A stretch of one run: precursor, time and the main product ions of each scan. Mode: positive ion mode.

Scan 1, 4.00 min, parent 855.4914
263.1376 [12]
298.1745 [16]
360.1894 [100]
361.1924 [23]
397.2419 [35]
398.2451 [8]
468.3147 [7]
496.3097 [41]
497.3125 [11]
855.4913 [26]

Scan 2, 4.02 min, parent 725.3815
136.0753 [9]
173.1277 [14]
201.1224 [55]
202.1256 [6]
263.1375 [100]
264.1404 [15]
300.1902 [58]
301.1931 [9]
426.1994 [21]
463.2513 [9]

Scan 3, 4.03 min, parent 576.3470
70.0669 [17]
72.0828 [9]
86.0971 [21]
155.0814 [13]
185.1639 [64]
186.1668 [7]
213.1594 [23]
229.1533 [100]
230.1563 [13]
410.2490 [8]

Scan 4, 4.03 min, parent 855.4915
263.1376 [13]
298.1744 [16]
360.1896 [100]
361.1930 [23]
397.2418 [32]
398.2449 [8]
468.3156 [6]
496.3096 [40]
497.3133 [12]
855.4916 [25]

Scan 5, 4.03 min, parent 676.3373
70.0672 [15]
104.0526 [12]
120.0808 [13]
166.0863 [12]
181.0950 [9]
213.1216 [15]
226.1546 [20]
263.1373 [100]
264.1396 [17]
376.1656 [11]

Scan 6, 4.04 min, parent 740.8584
70.0669 [10]
185.0909 [14]
217.1325 [23]
226.1542 [22]
233.0941 [25]
245.1266 [13]
261.0897 [12]
263.1371 [100]
264.1404 [19]
714.3773 [12]

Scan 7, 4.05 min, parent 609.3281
70.0667 [12]
136.0755 [15]
183.1496 [10]
185.1641 [15]
213.0857 [15]
213.1581 [13]
217.1318 [10]
230.1125 [100]
231.1153 [12]
245.1272 [12]

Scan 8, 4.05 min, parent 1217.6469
230.1122 [41]
497.2702 [21]
594.3207 [25]
598.3144 [22]
613.3293 [22]
842.4345 [34]
988.5434 [25]
1214.6559 [35]
1215.6594 [16]
1217.6477 [100]

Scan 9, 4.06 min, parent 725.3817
136.0745 [10]
173.1267 [14]
201.1223 [56]
263.1369 [100]
264.1401 [15]
300.1899 [53]
426.2001 [15]
473.2736 [14]
707.3433 [14]
707.8460 [14]

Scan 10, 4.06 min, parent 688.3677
70.0668 [15]
116.0711 [23]
169.1333 [100]
197.1277 [27]
219.1476 [12]
229.1529 [40]
338.1325 [65]
409.2051 [47]
437.2000 [54]
568.3324 [13]

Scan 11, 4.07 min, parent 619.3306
120.0805 [82]
204.1332 [17]
217.1319 [33]
219.1479 [100]
227.1011 [37]
245.1266 [22]
247.1424 [61]
326.1689 [29]
351.2007 [23]
540.0019 [33]

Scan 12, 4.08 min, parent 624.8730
70.0666 [8]
169.1328 [57]
170.1355 [7]
197.1273 [35]
229.1532 [25]
310.2101 [5]
540.0016 [11]
622.0242 [100]
623.0267 [18]
624.8737 [12]

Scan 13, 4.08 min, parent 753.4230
169.1325 [84]
197.1271 [55]
212.1018 [33]
229.1530 [100]
230.1111 [72]
240.0958 [34]
258.1069 [61]
624.8731 [56]
625.3739 [37]
753.4230 [32]

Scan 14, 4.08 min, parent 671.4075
217.1321 [5]
245.1266 [8]
279.1681 [6]
342.1794 [4]
360.1889 [5]
376.2206 [17]
377.2233 [4]
473.2724 [100]
474.2755 [28]
475.2780 [4]

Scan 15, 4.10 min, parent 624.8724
70.0666 [7]
169.1327 [42]
170.1359 [5]
197.1273 [24]
229.1532 [17]
477.9858 [4]
540.0015 [10]
622.0245 [100]
623.0269 [18]
624.8730 [8]

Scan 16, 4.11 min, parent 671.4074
199.1432 [4]
217.1317 [6]
245.1266 [8]
279.1686 [6]
360.1883 [5]
376.2198 [18]
377.2234 [4]
473.2722 [100]
474.2750 [29]
475.2774 [5]

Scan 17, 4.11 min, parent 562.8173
120.0803 [14]
171.1483 [42]
199.1428 [44]
217.1318 [12]
245.1123 [100]
246.1159 [13]
342.1777 [27]
427.2675 [10]
455.2612 [23]
472.2874 [10]

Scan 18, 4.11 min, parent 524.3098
86.0972 [15]
136.0751 [100]
137.0783 [8]
249.1581 [25]
258.1060 [12]
271.1733 [7]
288.2007 [9]
371.1885 [6]
401.2854 [8]
514.3687 [7]

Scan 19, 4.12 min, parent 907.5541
340.1590 [12]
453.2426 [39]
454.2447 [10]
538.3314 [19]
566.3256 [57]
567.3284 [17]
651.4139 [11]
679.4087 [62]
680.4115 [25]
907.5548 [100]

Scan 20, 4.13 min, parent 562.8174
120.0804 [16]
136.0750 [10]
171.1487 [39]
199.1430 [43]
217.1318 [12]
245.1126 [100]
246.1157 [12]
342.1778 [29]
427.2668 [10]
455.2617 [22]

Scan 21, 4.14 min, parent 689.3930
70.0667 [17]
169.1328 [29]
197.1274 [16]
199.1071 [29]
209.0905 [29]
227.1031 [21]
229.1532 [100]
230.1565 [18]
280.1632 [30]
689.3931 [15]

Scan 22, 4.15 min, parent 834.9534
136.0753 [73]
169.1329 [25]
181.0963 [46]
197.1273 [23]
229.1531 [66]
292.1273 [100]
421.1692 [57]
624.8731 [24]
625.3750 [19]
834.9535 [53]

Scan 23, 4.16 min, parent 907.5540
340.1598 [11]
453.2426 [37]
454.2446 [10]
538.3304 [20]
566.3256 [58]
567.3280 [19]
651.4141 [11]
679.4087 [65]
680.4120 [26]
907.5548 [100]

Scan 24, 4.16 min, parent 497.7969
70.0666 [19]
86.0971 [21]
173.1277 [55]
226.1173 [60]
229.1533 [100]
230.1562 [14]
340.1595 [84]
341.1610 [16]
425.2496 [17]
453.2423 [29]

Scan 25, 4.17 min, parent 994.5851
340.1587 [39]
453.2428 [58]
566.3256 [64]
653.3574 [70]
748.4288 [41]
749.4221 [33]
766.4402 [100]
767.4431 [45]
794.4716 [43]
994.5850 [90]

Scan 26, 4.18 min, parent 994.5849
340.1589 [39]
453.2423 [58]
566.3247 [70]
653.3560 [70]
698.3812 [61]
748.4297 [40]
766.4399 [100]
767.4418 [43]
794.4712 [43]
994.5852 [80]

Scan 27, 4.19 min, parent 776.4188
230.1115 [17]
245.1116 [100]
246.1153 [12]
296.1951 [12]
331.1585 [12]
455.2622 [10]
583.3193 [29]
584.3226 [10]
707.4042 [10]
725.4131 [20]

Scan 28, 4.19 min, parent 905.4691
217.1319 [15]
227.1008 [33]
245.1262 [17]
326.1685 [36]
491.2460 [100]
492.2485 [30]
570.2872 [16]
735.3649 [70]
736.3693 [30]
905.4702 [43]

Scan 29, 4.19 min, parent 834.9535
136.0742 [49]
169.1325 [20]
181.0959 [36]
229.1528 [100]
245.1144 [20]
292.1285 [65]
421.1703 [45]
624.8688 [21]
625.3745 [20]
834.9496 [33]

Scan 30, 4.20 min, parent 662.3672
70.0666 [7]
245.1115 [100]
246.1147 [13]
298.1737 [19]
342.1780 [11]
397.2413 [23]
455.2612 [11]
496.3085 [22]
583.3185 [18]
584.3218 [7]

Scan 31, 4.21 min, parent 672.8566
169.1332 [33]
171.1121 [37]
197.1271 [43]
199.1066 [52]
245.1118 [100]
296.1948 [34]
298.1739 [74]
397.2414 [54]
473.2721 [43]
496.3090 [28]

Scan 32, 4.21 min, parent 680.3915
86.0972 [19]
229.1530 [100]
230.1562 [15]
311.1695 [30]
339.1638 [36]
340.1656 [6]
452.2469 [9]
658.8273 [19]
659.3277 [15]
659.8300 [6]

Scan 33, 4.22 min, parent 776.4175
197.1283 [10]
230.1129 [19]
245.1115 [100]
246.1141 [10]
296.1934 [15]
331.1565 [12]
455.2599 [13]
583.3187 [29]
584.3212 [9]
725.4152 [21]

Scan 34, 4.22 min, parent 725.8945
197.1261 [12]
230.1118 [11]
245.1118 [100]
246.1143 [15]
296.1937 [14]
455.2611 [10]
473.2707 [21]
583.3192 [29]
584.3223 [11]
624.3634 [14]

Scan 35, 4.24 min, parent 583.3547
70.0669 [49]
86.0976 [51]
169.1342 [28]
183.1479 [100]
211.1425 [41]
227.1021 [27]
342.2346 [56]
398.7421 [46]
461.2656 [52]
461.7702 [45]

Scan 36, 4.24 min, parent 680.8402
86.0970 [25]
228.1332 [47]
229.1530 [100]
230.1574 [18]
311.1701 [30]
339.1638 [20]
341.2166 [39]
658.8249 [43]
659.3306 [17]
680.8416 [36]

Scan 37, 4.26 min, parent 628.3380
70.0667 [29]
86.0965 [32]
150.0569 [23]
183.1487 [54]
185.1638 [100]
211.1437 [27]
213.1589 [25]
342.2358 [34]
404.7215 [26]
583.3213 [35]

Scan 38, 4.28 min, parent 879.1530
119.0807 [17]
197.1275 [31]
227.1018 [19]
230.1120 [100]
296.1937 [43]
298.1786 [19]
331.1588 [49]
395.2611 [22]
583.3140 [22]
701.4107 [21]

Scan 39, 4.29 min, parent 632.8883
70.0665 [19]
86.0971 [31]
183.1482 [52]
185.1640 [100]
211.1428 [31]
213.1586 [37]
342.2359 [42]
404.7255 [22]
510.7997 [20]
511.3008 [14]

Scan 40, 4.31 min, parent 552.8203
86.0971 [32]
136.0753 [91]
193.0959 [100]
215.1380 [12]
221.0902 [33]
258.1065 [15]
288.2008 [21]
371.1896 [13]
401.2847 [18]
514.3676 [17]

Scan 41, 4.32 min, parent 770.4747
171.1481 [3]
199.1428 [8]
245.1267 [3]
342.1783 [3]
376.2202 [11]
473.2722 [100]
474.2752 [29]
475.2779 [4]
572.3395 [6]
770.4747 [8]

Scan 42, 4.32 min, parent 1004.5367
227.1011 [24]
326.1688 [35]
491.2463 [100]
492.2498 [28]
514.2986 [17]
570.2879 [18]
735.3657 [87]
736.3681 [37]
806.4008 [25]
1004.5373 [71]

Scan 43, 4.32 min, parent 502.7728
120.0803 [100]
166.0857 [51]
169.0959 [33]
171.1478 [53]
199.1067 [33]
199.1431 [35]
217.1317 [68]
227.1014 [72]
245.1269 [55]
326.1689 [28]

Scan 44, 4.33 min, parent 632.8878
70.0670 [35]
86.0967 [44]
183.1478 [59]
185.1637 [100]
211.1434 [47]
213.1589 [39]
231.1677 [29]
342.2373 [43]
404.7222 [34]
461.2677 [58]

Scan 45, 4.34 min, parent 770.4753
171.1486 [3]
199.1431 [9]
245.1271 [4]
342.1792 [4]
376.2208 [12]
473.2730 [100]
474.2761 [28]
475.2784 [4]
572.3406 [5]
770.4766 [6]

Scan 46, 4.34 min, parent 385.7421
70.0668 [32]
72.0825 [23]
86.0972 [19]
120.0808 [79]
169.1329 [19]
171.1482 [75]
197.1277 [22]
199.1431 [100]
217.1318 [22]
298.2102 [22]

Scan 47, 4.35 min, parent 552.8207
86.0974 [30]
136.0752 [81]
193.0959 [100]
194.0999 [10]
221.0912 [29]
258.1073 [19]
288.2022 [18]
371.1890 [17]
401.2835 [15]
514.3676 [12]

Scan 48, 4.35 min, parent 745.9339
169.1326 [78]
183.1479 [72]
199.1071 [53]
209.0909 [53]
211.1423 [61]
229.1533 [65]
280.1638 [64]
326.1681 [48]
342.2363 [100]
745.9358 [95]

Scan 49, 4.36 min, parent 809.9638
169.1321 [100]
197.1271 [89]
230.1125 [77]
258.1060 [88]
342.2367 [63]
681.4163 [61]
681.9164 [53]
800.9599 [46]
801.4622 [43]
809.9667 [70]

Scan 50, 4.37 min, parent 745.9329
169.1329 [83]
183.1481 [25]
197.1274 [27]
229.1534 [100]
280.1643 [22]
338.1328 [52]
342.2365 [34]
409.2056 [41]
437.2002 [58]
745.9359 [30]

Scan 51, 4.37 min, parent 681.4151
70.0669 [14]
169.1329 [100]
170.1362 [10]
183.1487 [17]
197.1276 [71]
211.1429 [14]
310.2106 [14]
342.2370 [20]
510.8015 [11]
681.4146 [39]

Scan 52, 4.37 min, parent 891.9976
136.0751 [55]
181.0962 [35]
197.1275 [20]
292.1270 [100]
342.2365 [44]
421.1694 [69]
681.4166 [29]
681.9177 [23]
730.3711 [19]
891.9974 [100]

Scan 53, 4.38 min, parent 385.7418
70.0669 [32]
120.0810 [100]
132.1020 [17]
171.1482 [77]
195.1112 [21]
197.1270 [30]
199.1430 [88]
217.1319 [29]
296.1972 [19]
298.2109 [17]

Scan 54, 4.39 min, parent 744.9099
70.0668 [19]
169.1329 [88]
197.1274 [22]
229.1535 [100]
230.1570 [13]
338.1329 [59]
409.2058 [42]
410.2098 [12]
437.2004 [56]
438.2040 [13]

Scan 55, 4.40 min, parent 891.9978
136.0755 [59]
169.1328 [19]
181.0962 [36]
197.1279 [19]
292.1273 [100]
342.2368 [42]
421.1692 [69]
681.4155 [26]
681.9186 [24]
891.9985 [89]

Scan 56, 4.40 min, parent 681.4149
86.0971 [26]
169.1329 [100]
183.1482 [32]
185.1644 [49]
197.1282 [66]
211.1424 [26]
213.1585 [24]
231.1691 [40]
510.8015 [34]
681.4152 [28]

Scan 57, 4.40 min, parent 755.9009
169.1324 [15]
197.1266 [8]
229.1534 [21]
263.1367 [29]
338.1330 [9]
360.1899 [67]
361.1944 [19]
437.1987 [11]
699.3623 [10]
755.9008 [100]

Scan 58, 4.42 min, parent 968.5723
298.1734 [9]
397.2412 [23]
398.2443 [5]
468.3137 [5]
473.2718 [100]
474.2750 [28]
496.3087 [31]
497.3119 [8]
572.3395 [6]
968.5734 [35]

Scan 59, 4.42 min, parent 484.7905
70.0666 [41]
120.0804 [25]
132.1016 [22]
169.1325 [24]
197.1274 [35]
199.1066 [40]
296.1945 [35]
298.1737 [85]
397.2414 [100]
398.2434 [24]

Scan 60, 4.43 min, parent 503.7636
120.0800 [23]
351.6756 [92]
352.1772 [42]
402.2081 [38]
425.2099 [100]
425.7108 [55]
426.2128 [17]
481.7509 [58]
482.2515 [37]
503.7641 [17]

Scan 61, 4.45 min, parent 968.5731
298.1735 [10]
397.2417 [25]
398.2447 [6]
473.2720 [100]
474.2752 [27]
475.2785 [5]
496.3087 [29]
497.3119 [8]
572.3398 [6]
968.5732 [31]

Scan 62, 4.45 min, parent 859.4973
169.1331 [63]
197.1275 [48]
230.1116 [72]
258.1062 [86]
441.3040 [42]
730.9474 [56]
731.4496 [40]
850.4939 [38]
850.9930 [41]
859.4987 [100]

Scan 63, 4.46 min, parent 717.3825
169.1335 [30]
245.1122 [100]
310.1341 [21]
342.1785 [16]
381.2098 [30]
409.2054 [56]
455.2605 [18]
508.2715 [35]
583.3191 [46]
584.3202 [17]

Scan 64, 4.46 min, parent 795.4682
183.1483 [34]
199.1063 [38]
209.0904 [32]
227.1014 [30]
231.1687 [66]
280.1636 [46]
326.1687 [36]
393.2459 [30]
441.3044 [49]
795.4689 [100]

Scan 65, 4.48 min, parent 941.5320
136.0755 [36]
181.0967 [23]
231.1695 [15]
292.1279 [71]
421.1698 [60]
441.3049 [26]
730.3727 [18]
730.9503 [19]
731.4524 [15]
941.5341 [100]

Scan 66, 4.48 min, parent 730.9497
70.0671 [13]
169.1330 [100]
197.1279 [78]
231.1697 [23]
310.2110 [17]
510.8013 [19]
559.3279 [21]
615.8705 [23]
616.3726 [17]
730.9500 [45]

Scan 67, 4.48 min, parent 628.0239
70.0669 [17]
86.0970 [36]
136.0757 [100]
169.1328 [24]
181.0963 [66]
183.1488 [19]
197.1278 [24]
231.1690 [52]
292.1283 [82]
421.1693 [41]

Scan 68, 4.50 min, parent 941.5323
136.0756 [45]
181.0965 [31]
231.1692 [16]
292.1276 [81]
421.1696 [66]
441.3050 [27]
730.3734 [20]
730.9507 [19]
731.4518 [17]
941.5338 [100]

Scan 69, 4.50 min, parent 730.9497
169.1333 [100]
197.1277 [83]
231.1696 [23]
310.2108 [16]
510.8030 [18]
559.3295 [22]
615.8699 [24]
616.3718 [16]
672.9150 [15]
730.9506 [37]

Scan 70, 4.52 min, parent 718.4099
199.1075 [32]
227.1024 [50]
243.1344 [18]
298.1752 [22]
358.1952 [100]
359.1999 [23]
397.2420 [26]
455.2626 [17]
496.3110 [34]
583.3205 [33]

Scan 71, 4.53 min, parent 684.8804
150.0585 [30]
171.1485 [50]
199.1073 [23]
199.1437 [100]
227.1022 [54]
263.1410 [27]
342.1798 [22]
455.2618 [24]
489.2356 [26]
583.3210 [49]

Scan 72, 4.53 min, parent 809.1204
245.1126 [100]
246.1156 [12]
342.1765 [14]
453.2423 [12]
455.2643 [11]
537.2957 [9]
566.3295 [28]
583.3235 [31]
584.3245 [12]
638.3474 [9]

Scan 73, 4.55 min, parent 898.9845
227.1017 [63]
230.1128 [39]
296.1956 [35]
331.1598 [37]
489.2357 [77]
583.3212 [72]
626.3481 [38]
707.4053 [37]
725.4161 [100]
726.4188 [41]

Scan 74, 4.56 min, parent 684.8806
86.0978 [26]
150.0587 [31]
171.1494 [64]
199.1082 [21]
199.1435 [100]
227.1018 [60]
263.1403 [22]
342.1803 [21]
455.2627 [27]
583.3206 [54]

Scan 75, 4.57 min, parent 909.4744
227.1018 [31]
230.1133 [100]
296.1943 [37]
331.1599 [63]
395.2643 [24]
489.2373 [50]
583.3234 [25]
626.3469 [25]
725.4167 [50]
909.4747 [32]

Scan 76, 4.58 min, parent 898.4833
227.1020 [77]
230.1123 [47]
296.1963 [41]
331.1600 [42]
340.1858 [42]
489.2359 [85]
583.3216 [81]
626.3479 [39]
725.4159 [100]
726.4188 [40]

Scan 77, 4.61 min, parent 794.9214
171.1128 [26]
197.1281 [23]
199.1072 [58]
227.1013 [39]
296.1961 [25]
298.1747 [98]
397.2425 [100]
489.2361 [26]
496.3107 [58]
794.9226 [42]

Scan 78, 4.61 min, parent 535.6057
70.0669 [52]
169.1331 [100]
171.1131 [39]
171.1499 [49]
197.1282 [39]
199.1076 [21]
199.1428 [30]
424.1838 [26]
445.7466 [23]
509.2541 [24]

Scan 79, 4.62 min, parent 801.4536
169.1332 [85]
183.1488 [35]
197.1284 [25]
211.1437 [29]
338.1330 [70]
342.2377 [62]
409.2067 [62]
437.2017 [100]
438.2035 [26]
550.2842 [30]

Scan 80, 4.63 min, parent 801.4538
169.1334 [100]
183.1491 [40]
197.1287 [24]
211.1440 [31]
338.1332 [67]
342.2378 [60]
409.2061 [57]
437.2019 [86]
438.2042 [25]
550.2854 [25]

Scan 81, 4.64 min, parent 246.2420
70.0655 [6]
88.0751 [12]
102.0909 [5]
107.0852 [7]
163.1466 [7]
180.1737 [7]
226.1749 [5]
228.2285 [14]
229.2381 [5]
246.2425 [100]

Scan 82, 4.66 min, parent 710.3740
72.0830 [8]
86.0977 [8]
136.0753 [34]
186.1112 [10]
263.1376 [100]
264.1412 [13]
285.1801 [45]
286.1792 [7]
426.2004 [13]
448.2409 [6]

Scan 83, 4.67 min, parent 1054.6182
136.0750 [29]
227.1740 [34]
292.1278 [49]
390.2379 [25]
421.1701 [39]
441.3081 [28]
518.2966 [24]
647.3361 [67]
648.3455 [22]
1054.6206 [100]

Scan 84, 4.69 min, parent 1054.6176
136.0756 [28]
199.1794 [19]
227.1748 [35]
292.1277 [33]
421.1694 [31]
441.3058 [29]
518.2980 [20]
647.3373 [55]
648.3414 [22]
1054.6210 [100]

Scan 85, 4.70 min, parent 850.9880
169.1336 [60]
183.1490 [31]
211.1441 [35]
231.1699 [71]
338.1345 [47]
409.2069 [59]
437.2018 [100]
438.2049 [24]
441.3071 [47]
550.2865 [38]

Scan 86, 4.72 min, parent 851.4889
169.1338 [65]
183.1490 [28]
211.1434 [30]
231.1701 [59]
338.1332 [62]
409.2073 [62]
437.2022 [100]
438.2056 [25]
441.3058 [44]
550.2871 [37]

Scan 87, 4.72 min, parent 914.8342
227.1027 [71]
326.1704 [42]
340.1608 [34]
453.2456 [38]
455.2617 [29]
473.2744 [100]
475.2205 [81]
583.3215 [73]
638.3472 [27]
653.3604 [62]

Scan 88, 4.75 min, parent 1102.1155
227.1018 [34]
326.1700 [33]
455.2645 [9]
475.2210 [100]
476.2244 [20]
583.3216 [33]
584.3250 [12]
603.2800 [9]
1057.5381 [34]
1058.5375 [23]

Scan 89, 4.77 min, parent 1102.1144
227.1018 [38]
326.1701 [39]
342.1797 [11]
475.2214 [100]
476.2235 [23]
583.3235 [36]
584.3265 [15]
751.4347 [11]
1057.5361 [32]
1058.5374 [21]

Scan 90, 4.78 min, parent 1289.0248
227.1023 [30]
326.1711 [37]
455.2642 [13]
475.2213 [100]
476.2246 [22]
583.3234 [50]
584.3265 [16]
1032.6056 [11]
1057.5374 [23]
1058.5392 [14]

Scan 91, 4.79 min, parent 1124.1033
227.1032 [70]
326.1703 [42]
455.2661 [33]
475.2221 [100]
583.3229 [66]
584.3279 [25]
638.3465 [33]
1057.5396 [29]
1121.0973 [26]
1121.5957 [24]

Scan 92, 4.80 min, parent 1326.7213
227.1025 [31]
326.1702 [32]
475.2207 [100]
476.2244 [26]
583.3228 [48]
584.3254 [18]
944.5091 [10]
945.0098 [12]
1057.5392 [31]
1058.5386 [17]

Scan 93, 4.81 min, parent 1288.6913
227.1023 [42]
326.1686 [44]
455.2648 [20]
475.2212 [100]
476.2273 [27]
583.3220 [52]
584.3220 [20]
638.3535 [14]
1057.5436 [32]
1058.5365 [17]

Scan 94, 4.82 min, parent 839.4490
169.1338 [24]
227.1018 [29]
310.1383 [26]
381.2119 [45]
409.2070 [97]
489.2365 [29]
508.2748 [100]
509.2783 [26]
583.3221 [56]
607.3441 [37]

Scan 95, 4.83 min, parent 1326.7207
227.1020 [34]
326.1704 [32]
455.2650 [13]
475.2210 [100]
476.2245 [26]
583.3217 [52]
584.3253 [17]
1032.6102 [12]
1057.5356 [32]
1058.5388 [18]

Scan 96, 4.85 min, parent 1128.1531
233.1651 [23]
261.1597 [66]
292.1301 [17]
374.2436 [57]
421.1696 [18]
441.3066 [33]
537.3058 [18]
794.4068 [51]
795.4072 [25]
1128.1559 [100]

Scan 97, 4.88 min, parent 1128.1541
233.1642 [19]
261.1590 [55]
374.2433 [48]
421.1709 [14]
441.3063 [33]
537.3068 [16]
665.3637 [19]
794.4066 [46]
795.4077 [21]
1128.1547 [100]

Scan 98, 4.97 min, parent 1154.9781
441.3064 [89]
604.3181 [100]
677.8508 [68]
730.9570 [67]
734.3940 [92]
734.8923 [66]
790.9386 [68]
1001.0150 [74]
1001.5267 [69]
1151.6870 [82]

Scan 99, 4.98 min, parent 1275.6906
227.1027 [33]
326.1697 [32]
475.2212 [100]
476.2251 [20]
583.3241 [54]
584.3259 [23]
638.3516 [20]
1032.6090 [19]
1057.5410 [33]
1058.5403 [18]

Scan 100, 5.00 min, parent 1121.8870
86.0979 [28]
197.1284 [32]
227.1029 [57]
296.1977 [25]
340.1842 [34]
489.2379 [100]
490.2371 [36]
541.2941 [30]
583.3236 [90]
584.3281 [34]

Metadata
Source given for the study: food metagenome
MS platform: maXis
Study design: Untargeted LC-MS/MS metabolomics of simple and complex foods extracted in ethanol, part of a global food survey (plate 1). Samples were run at different dilutions alongside solvent blanks and standard mixes.
Preparation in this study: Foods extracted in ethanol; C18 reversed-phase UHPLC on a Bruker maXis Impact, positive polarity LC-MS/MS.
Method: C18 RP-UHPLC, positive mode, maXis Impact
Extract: ethanol
Material: food
Dose: 10x dilution
Project: FOOD Project - Plate 1
MassIVE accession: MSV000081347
